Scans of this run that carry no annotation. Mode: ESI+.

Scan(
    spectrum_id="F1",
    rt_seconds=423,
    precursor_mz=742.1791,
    x=[724.611, 627.554, 627.530, 627.515, 601.517, 580.564, 580.541, 562.551, 551.543, 544.552, 544.533, 533.533, 278.292, 278.277, 264.267],
    abundance=[100, 9, 3, 1, 9, 5, 2, 36, 3, 4, 3, 2, 1, 4, 11]
)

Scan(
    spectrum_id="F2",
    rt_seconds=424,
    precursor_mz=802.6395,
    x=[784.568, 767.621, 744.578, 687.611, 661.553, 640.620, 622.617, 603.533, 538.343, 536.334, 536.305, 415.321, 414.272, 413.305, 390.277, 389.302, 388.263, 387.289, 184.074],
    abundance=[5, 5, 6, 3, 64, 14, 6, 7, 4, 3, 7, 42, 3, 100, 47, 5, 20, 6, 5]
)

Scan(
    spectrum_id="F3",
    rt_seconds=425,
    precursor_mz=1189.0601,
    x=[1189.058, 1184.058, 1183.719, 1183.385, 1178.370, 1178.037, 1177.714, 1177.386, 1173.256, 1161.651, 1139.375, 1123.770, 1123.725, 1120.695, 1120.360, 1087.338, 1050.194, 1014.574, 993.651, 937.126, 937.084, 887.572, 831.038, 803.405, 713.405, 614.333, 588.316, 289.150],
    abundance=[10, 4, 23, 100, 1, 2, 7, 2, 10, 1, 6, 2, 4, 7, 32, 8, 6, 3, 4, 1, 2, 4, 3, 2, 2, 2, 3, 5]
)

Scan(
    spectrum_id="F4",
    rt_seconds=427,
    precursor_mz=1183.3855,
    x=[1183.380, 1178.041, 1177.745, 1177.706, 1177.353, 1173.745, 1173.260, 1139.365, 1123.719, 1121.028, 1120.686, 1120.364, 1119.710, 1113.669, 1113.620, 1087.685, 1087.339, 1050.183, 993.641, 937.103, 927.548, 902.493, 887.585, 786.595, 614.340, 614.310, 588.308, 289.150],
    abundance=[100, 3, 2, 6, 1, 2, 10, 6, 4, 2, 8, 28, 2, 1, 1, 2, 8, 6, 4, 4, 2, 1, 2, 2, 2, 1, 2, 5]
)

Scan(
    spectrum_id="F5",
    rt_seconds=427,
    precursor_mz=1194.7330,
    x=[1194.729, 1189.414, 1189.061, 1189.002, 1184.055, 1183.719, 1183.386, 1179.888, 1177.698, 1173.273, 1173.231, 1139.711, 1123.762, 1123.687, 1121.023, 1120.696, 1120.355, 1087.644, 1087.353, 1087.329, 1050.186, 993.670, 937.122, 902.461, 831.033, 803.422, 614.345, 289.152],
    abundance=[22, 3, 14, 2, 8, 32, 100, 2, 7, 5, 2, 2, 2, 5, 2, 11, 23, 3, 3, 4, 3, 2, 4, 3, 2, 2, 4, 2]
)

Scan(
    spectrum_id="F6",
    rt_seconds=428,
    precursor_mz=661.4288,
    x=[661.438, 605.372, 605.339, 563.564, 549.326, 549.301, 520.508, 493.253, 437.190, 264.268],
    abundance=[100, 20, 3, 2, 6, 10, 2, 15, 4, 2]
)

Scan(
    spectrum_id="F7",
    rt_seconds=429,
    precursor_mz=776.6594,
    x=[774.105, 759.592, 758.554, 635.540, 614.598, 597.535, 596.532, 595.533, 579.526, 578.519, 577.520, 508.281, 466.327, 392.293, 390.277, 387.289, 385.275, 341.296, 340.294, 339.289, 315.280, 314.278, 313.273, 307.299, 294.315, 186.077, 185.076, 184.073],
    abundance=[4, 3, 4, 33, 2, 15, 5, 2, 38, 16, 6, 8, 2, 54, 7, 13, 100, 8, 14, 9, 6, 13, 10, 5, 3, 5, 14, 45]
)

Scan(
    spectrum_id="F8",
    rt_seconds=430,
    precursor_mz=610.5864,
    x=[610.586, 608.656, 593.489, 592.564, 575.494, 574.552, 562.554, 552.537, 534.527, 516.515, 339.272, 338.279, 337.273, 328.317, 313.261, 312.262, 311.258, 310.311, 282.278, 264.268, 252.268, 59.063],
    abundance=[100, 1, 2, 56, 11, 16, 6, 1, 3, 1, 2, 2, 2, 1, 1, 2, 2, 1, 3, 20, 4, 14]
)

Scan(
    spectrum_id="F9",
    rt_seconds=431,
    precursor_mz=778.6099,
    x=[776.083, 760.564, 720.593, 637.550, 636.545, 635.539, 512.314, 509.282, 464.313, 394.298, 393.296, 392.292, 391.322, 390.277, 389.306, 388.262, 387.281, 386.278, 385.274, 308.304, 186.077, 184.073],
    abundance=[3, 8, 12, 66, 5, 2, 8, 3, 2, 14, 27, 20, 7, 49, 100, 4, 41, 58, 33, 3, 2, 6]
)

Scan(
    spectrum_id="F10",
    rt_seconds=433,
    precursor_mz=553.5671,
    x=[535.528, 534.525, 517.514, 505.516, 283.281, 282.278, 265.272, 264.268, 253.271, 252.268],
    abundance=[100, 1, 13, 3, 5, 5, 37, 35, 3, 4]
)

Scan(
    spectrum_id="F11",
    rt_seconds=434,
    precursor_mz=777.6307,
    x=[775.082, 759.550, 636.542, 635.539, 509.284, 508.279, 467.332, 466.329, 393.296, 392.292, 386.277, 385.274, 355.284, 354.280, 308.302, 307.300, 295.318, 294.315, 186.077, 185.077, 184.074, 131.085],
    abundance=[3, 10, 57, 5, 10, 7, 2, 2, 49, 59, 100, 88, 1, 1, 4, 4, 3, 4, 1, 1, 4, 1]
)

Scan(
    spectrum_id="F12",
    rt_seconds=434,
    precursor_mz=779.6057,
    x=[777.091, 761.565, 721.599, 638.557, 637.554, 636.546, 513.317, 512.315, 395.298, 394.299, 393.296, 392.293, 391.280, 390.306, 389.305, 388.282, 387.279, 386.276, 385.272],
    abundance=[3, 7, 3, 56, 5, 2, 7, 4, 3, 6, 7, 3, 33, 100, 67, 8, 15, 14, 5]
)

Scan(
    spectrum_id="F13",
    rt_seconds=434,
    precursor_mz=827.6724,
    x=[827.667, 810.586, 809.674, 809.649, 809.629, 767.572, 767.512, 766.494, 728.554, 726.556, 686.621, 665.680, 665.638, 664.626, 647.616, 646.617, 646.582, 629.615, 629.597, 628.599, 603.527, 418.334, 339.290, 282.283, 264.270, 184.072],
    abundance=[100, 1, 5, 6, 3, 1, 17, 1, 2, 1, 1, 1, 11, 2, 11, 4, 1, 1, 1, 1, 1, 1, 1, 1, 1, 10]
)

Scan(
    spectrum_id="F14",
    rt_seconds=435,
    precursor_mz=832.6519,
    x=[832.654, 814.690, 814.653, 774.599, 670.639, 670.605, 652.599, 647.594, 264.266, 184.072],
    abundance=[66, 1, 10, 100, 1, 1, 5, 9, 2, 12]
)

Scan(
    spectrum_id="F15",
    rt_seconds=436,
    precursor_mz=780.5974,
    x=[780.590, 762.577, 639.562, 638.560, 637.559, 618.583, 602.589, 600.571, 588.572, 514.319, 513.318, 392.283, 391.305, 390.308, 389.305, 388.289, 387.284, 264.268],
    abundance=[100, 1, 14, 2, 1, 3, 2, 10, 1, 1, 1, 3, 17, 19, 10, 1, 1, 4]
)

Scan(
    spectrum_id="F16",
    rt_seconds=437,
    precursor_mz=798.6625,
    x=[780.637, 755.496, 657.570, 636.594, 618.583, 602.589, 600.571, 588.570, 282.280, 264.269, 262.253, 252.269, 184.073],
    abundance=[100, 2, 2, 10, 40, 4, 33, 6, 1, 10, 2, 1, 2]
)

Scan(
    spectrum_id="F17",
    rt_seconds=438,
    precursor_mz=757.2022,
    x=[739.627, 738.620, 595.585, 594.574, 588.542, 587.535, 577.576, 576.572, 559.564, 558.562, 312.327, 282.280, 265.273, 264.269, 252.268, 184.075],
    abundance=[57, 100, 4, 10, 5, 7, 21, 42, 5, 11, 1, 4, 6, 38, 3, 1]
)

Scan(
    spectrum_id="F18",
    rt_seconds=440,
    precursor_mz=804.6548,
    x=[786.576, 746.605, 663.570, 540.346, 417.336, 416.288, 415.320, 390.277, 389.308, 388.261, 343.305, 184.073],
    abundance=[3, 100, 24, 3, 55, 2, 13, 6, 3, 20, 1, 13]
)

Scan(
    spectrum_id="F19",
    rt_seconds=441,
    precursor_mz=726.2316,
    x=[585.540, 585.526, 462.291, 460.283, 390.297, 390.273, 388.265, 339.289, 337.287, 337.265],
    abundance=[13, 35, 9, 5, 8, 11, 54, 100, 23, 16]
)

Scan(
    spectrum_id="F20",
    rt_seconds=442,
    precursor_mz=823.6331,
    x=[823.640, 806.651, 805.654, 765.612, 764.610, 682.586, 681.582, 644.601, 626.589, 185.077, 184.074],
    abundance=[100, 4, 1, 4, 1, 21, 2, 2, 2, 1, 10]
)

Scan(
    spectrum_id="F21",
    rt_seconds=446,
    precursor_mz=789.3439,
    x=[787.098, 786.099, 525.372, 524.366, 185.076, 184.073, 125.000, 86.097],
    abundance=[8, 1, 1, 2, 22, 100, 6, 3]
)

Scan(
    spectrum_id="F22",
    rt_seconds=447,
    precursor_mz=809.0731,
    x=[791.648, 790.655, 646.613, 629.604, 628.601, 612.607, 610.590, 598.590, 282.279, 264.268, 262.253, 252.267],
    abundance=[13, 100, 7, 4, 46, 2, 16, 2, 3, 25, 5, 2]
)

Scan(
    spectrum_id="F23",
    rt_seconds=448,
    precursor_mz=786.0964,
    x=[783.148, 768.636, 767.642, 624.602, 623.624, 606.582, 605.600, 588.570, 576.567, 264.269, 185.077, 184.073, 125.000, 86.098],
    abundance=[2, 40, 7, 2, 2, 11, 2, 10, 1, 4, 2, 100, 3, 1]
)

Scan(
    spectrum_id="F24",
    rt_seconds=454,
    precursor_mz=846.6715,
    x=[788.617, 661.612, 352.285, 184.073],
    abundance=[89, 100, 1, 9]
)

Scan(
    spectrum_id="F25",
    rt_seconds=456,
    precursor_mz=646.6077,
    x=[646.613, 628.738, 628.601, 610.587, 282.285, 282.272, 280.267, 264.270, 262.253, 252.273],
    abundance=[38, 2, 100, 9, 1, 2, 2, 17, 16, 1]
)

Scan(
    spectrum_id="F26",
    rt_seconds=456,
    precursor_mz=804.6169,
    x=[786.592, 746.600, 689.646, 663.572, 642.623, 641.620, 536.315, 466.329, 415.315, 413.305, 392.291, 307.297, 294.314, 184.072],
    abundance=[4, 8, 2, 41, 3, 2, 8, 2, 2, 100, 49, 4, 2, 3]
)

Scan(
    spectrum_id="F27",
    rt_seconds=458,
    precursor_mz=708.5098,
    x=[708.508, 663.449, 607.386, 551.326, 495.265, 439.202, 383.141],
    abundance=[100, 68, 26, 16, 13, 4, 1]
)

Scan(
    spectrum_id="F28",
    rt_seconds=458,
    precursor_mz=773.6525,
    x=[773.645, 755.646, 632.567, 631.568, 184.073],
    abundance=[100, 3, 26, 2, 24]
)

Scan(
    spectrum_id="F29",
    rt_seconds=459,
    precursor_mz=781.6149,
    x=[763.588, 640.572, 639.574, 513.322, 512.310, 418.340, 417.334, 393.297, 392.291, 391.318, 390.307, 389.303, 365.264, 364.261],
    abundance=[12, 100, 7, 6, 6, 76, 53, 30, 62, 22, 92, 67, 20, 27]
)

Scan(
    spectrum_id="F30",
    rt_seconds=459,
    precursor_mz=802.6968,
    x=[785.607, 784.653, 783.655, 759.526, 687.622, 640.619, 639.608, 638.606, 623.560, 622.605, 621.598, 620.588, 606.615, 605.547, 604.597, 603.594, 602.584, 592.590, 367.321, 341.304, 339.288, 313.272, 282.278, 266.279, 265.273, 264.269, 185.073, 184.072],
    abundance=[2, 75, 3, 4, 1, 100, 10, 4, 20, 65, 11, 5, 2, 56, 18, 6, 3, 2, 12, 16, 13, 10, 3, 2, 5, 5, 1, 17]
)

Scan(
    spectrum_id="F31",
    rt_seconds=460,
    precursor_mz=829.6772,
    x=[829.686, 827.054, 812.709, 812.668, 811.672, 810.672, 794.653, 771.628, 769.557, 769.523, 753.653, 753.630, 667.640, 666.641, 650.637, 650.599, 649.629, 648.628, 632.595, 631.619, 630.610, 614.588, 602.583, 591.582, 300.294, 282.278, 262.254, 184.073],
    abundance=[100, 1, 1, 8, 11, 1, 12, 1, 1, 2, 1, 1, 43, 7, 1, 1, 19, 5, 4, 3, 1, 3, 1, 1, 1, 1, 1, 7]
)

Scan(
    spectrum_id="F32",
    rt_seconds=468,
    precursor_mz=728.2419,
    x=[710.547, 587.545, 587.525, 462.292, 392.292, 390.313, 390.294, 390.275, 339.286],
    abundance=[23, 23, 16, 6, 6, 6, 8, 57, 100]
)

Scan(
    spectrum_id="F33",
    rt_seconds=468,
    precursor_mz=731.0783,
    x=[728.248, 713.570, 712.566, 590.560, 589.556, 466.332, 463.302, 462.298, 393.297, 392.293, 340.293, 339.290, 308.297, 307.301, 294.316, 265.253, 247.243, 135.116, 121.101],
    abundance=[1, 1, 4, 9, 24, 2, 1, 7, 8, 53, 14, 100, 2, 5, 6, 3, 1, 1, 1]
)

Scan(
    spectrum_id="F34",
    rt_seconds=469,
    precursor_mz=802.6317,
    x=[802.639, 784.656, 783.638, 640.621, 622.601, 621.598, 620.591, 606.604, 604.593, 603.590, 602.576, 592.594, 265.271, 264.270, 184.073],
    abundance=[100, 31, 1, 6, 12, 3, 1, 1, 7, 2, 1, 1, 2, 2, 15]
)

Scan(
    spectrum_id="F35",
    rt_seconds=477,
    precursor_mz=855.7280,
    x=[837.692, 810.682, 796.570, 793.672, 792.672, 712.636, 693.682, 693.649, 675.643, 648.625, 631.620, 630.617, 612.603, 600.611, 264.267, 252.268, 185.075, 184.072],
    abundance=[2, 79, 2, 6, 100, 4, 3, 3, 3, 8, 2, 37, 9, 4, 10, 2, 3, 23]
)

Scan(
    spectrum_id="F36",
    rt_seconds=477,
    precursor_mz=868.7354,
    x=[868.731, 865.954, 810.679, 792.669, 648.627, 630.615, 612.606, 264.267, 184.073, 59.063],
    abundance=[100, 1, 8, 25, 2, 11, 2, 2, 1, 3]
)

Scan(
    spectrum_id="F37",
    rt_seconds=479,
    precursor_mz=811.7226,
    x=[793.674, 792.671, 752.592, 649.631, 648.628, 631.622, 630.618, 615.627, 613.611, 612.608, 601.611, 282.278, 265.272, 264.268, 263.255, 262.252, 184.073],
    abundance=[100, 2, 2, 7, 1, 42, 8, 2, 13, 2, 2, 1, 7, 11, 2, 2, 3]
)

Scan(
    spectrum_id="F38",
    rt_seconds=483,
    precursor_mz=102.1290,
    x=[102.126, 84.084, 60.082, 60.047, 58.068, 57.072],
    abundance=[44, 1, 10, 100, 3, 1]
)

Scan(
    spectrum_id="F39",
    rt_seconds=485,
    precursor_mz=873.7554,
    x=[816.647, 815.698, 786.679, 688.627, 687.626, 624.626, 184.072],
    abundance=[1, 100, 1, 38, 4, 2, 13]
)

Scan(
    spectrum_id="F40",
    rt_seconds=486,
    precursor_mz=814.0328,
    x=[811.093, 795.681, 652.656, 651.649, 650.645, 633.638, 632.635, 615.627, 302.305, 285.299, 284.295, 266.285, 184.073, 125.000],
    abundance=[2, 9, 1, 100, 19, 59, 12, 3, 2, 2, 4, 1, 57, 2]
)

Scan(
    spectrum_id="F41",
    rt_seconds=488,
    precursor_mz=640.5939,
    x=[638.542, 623.557, 622.629, 605.541, 604.541, 603.550, 603.520, 521.465, 521.447, 343.313, 342.307, 341.303, 340.294, 339.283, 338.278, 337.271, 265.245, 264.238, 263.238],
    abundance=[1, 8, 2, 100, 5, 1, 1, 1, 1, 16, 24, 18, 4, 15, 21, 11, 2, 1, 1]
)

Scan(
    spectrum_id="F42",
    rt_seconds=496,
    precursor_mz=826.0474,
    x=[808.675, 807.692, 766.602, 685.623, 664.658, 663.648, 645.639, 644.636, 642.611, 629.645, 627.627, 615.634, 280.264, 277.275, 276.266, 265.273, 264.267, 263.256, 262.252, 184.074],
    abundance=[1, 100, 2, 2, 2, 5, 35, 6, 2, 3, 11, 2, 1, 2, 2, 1, 2, 7, 10, 2]
)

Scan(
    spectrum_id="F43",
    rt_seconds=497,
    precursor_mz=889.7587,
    x=[831.734, 831.671, 830.649, 830.600, 830.566, 813.715, 813.677, 812.702, 810.702, 802.707, 788.597, 706.585, 706.554, 705.575, 704.671, 704.639, 690.643, 684.592, 650.654, 639.640, 184.073, 59.062],
    abundance=[5, 100, 4, 5, 35, 16, 9, 6, 5, 4, 4, 29, 8, 13, 14, 5, 13, 4, 6, 5, 26, 7]
)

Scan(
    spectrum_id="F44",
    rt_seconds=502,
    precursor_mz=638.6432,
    x=[638.634, 621.604, 621.329, 621.297, 620.644, 620.622, 603.542, 603.519, 602.636, 509.163, 354.362, 341.308, 339.289, 337.284, 337.268, 284.290, 245.228],
    abundance=[100, 5, 12, 30, 18, 45, 43, 29, 5, 17, 6, 20, 24, 4, 18, 13, 14]
)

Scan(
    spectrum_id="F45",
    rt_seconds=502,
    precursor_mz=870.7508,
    x=[870.746, 867.973, 812.698, 794.689, 650.645, 632.635, 614.624, 264.269, 185.078, 184.073, 59.063],
    abundance=[100, 1, 12, 39, 3, 17, 4, 4, 1, 3, 4]
)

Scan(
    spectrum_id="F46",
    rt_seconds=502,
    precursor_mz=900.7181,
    x=[842.659, 840.675, 813.702, 812.700, 812.655, 795.686, 794.690, 715.659, 651.643, 650.677, 633.638, 632.630, 617.642, 615.630, 614.628, 264.264, 184.073, 88.114],
    abundance=[100, 1, 22, 14, 1, 41, 20, 11, 5, 1, 14, 9, 1, 3, 3, 4, 8, 3]
)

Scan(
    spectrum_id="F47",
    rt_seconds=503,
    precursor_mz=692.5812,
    x=[692.574, 675.575, 675.549, 674.638, 657.570, 657.535, 601.543, 601.516, 587.503, 577.521, 573.485, 421.329, 419.312, 414.263, 413.269, 409.323, 407.313, 397.336, 395.318, 393.296, 391.306, 390.313, 389.288, 342.308, 341.307, 316.275, 265.252, 263.241],
    abundance=[100, 4, 3, 4, 2, 1, 1, 8, 6, 10, 14, 11, 1, 3, 1, 1, 4, 2, 15, 9, 1, 1, 1, 1, 1, 1, 1, 1]
)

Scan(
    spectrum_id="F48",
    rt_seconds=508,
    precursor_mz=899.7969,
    x=[896.846, 882.719, 842.681, 841.716, 841.631, 841.537, 840.609, 839.689, 838.678, 837.664, 823.700, 816.707, 816.675, 816.641, 812.691, 794.685, 780.618, 720.694, 714.646, 713.622, 702.664, 650.642, 632.629, 614.623, 264.266, 219.171, 184.073, 88.112],
    abundance=[1, 1, 2, 100, 3, 2, 2, 28, 2, 2, 3, 1, 1, 1, 13, 23, 2, 4, 20, 1, 2, 2, 8, 2, 2, 1, 11, 1]
)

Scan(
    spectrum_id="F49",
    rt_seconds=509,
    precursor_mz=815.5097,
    x=[813.097, 797.690, 653.663, 652.659, 635.652, 634.646, 184.073, 125.000, 86.097],
    abundance=[10, 21, 31, 7, 18, 5, 100, 5, 2]
)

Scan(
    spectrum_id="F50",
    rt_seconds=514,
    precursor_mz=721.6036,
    x=[721.604, 634.668, 634.640, 606.590, 606.548, 580.533, 184.073, 59.064],
    abundance=[100, 1, 1, 3, 11, 4, 2, 9]
)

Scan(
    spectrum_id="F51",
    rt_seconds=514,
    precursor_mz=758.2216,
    x=[758.218, 755.766, 741.211, 503.114, 445.120, 429.084, 420.315, 415.034, 355.069, 341.018, 326.964, 295.109, 281.050, 221.085, 207.033, 184.074, 147.063],
    abundance=[100, 1, 1, 11, 1, 6, 1, 4, 3, 5, 1, 1, 12, 2, 1, 1, 1]
)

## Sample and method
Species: Mus musculus
Treatment: high-fat diet plus streptozotocin
Material: sciatic nerve
Time: 16 weeks of age
Strain: C57BL/6
Project: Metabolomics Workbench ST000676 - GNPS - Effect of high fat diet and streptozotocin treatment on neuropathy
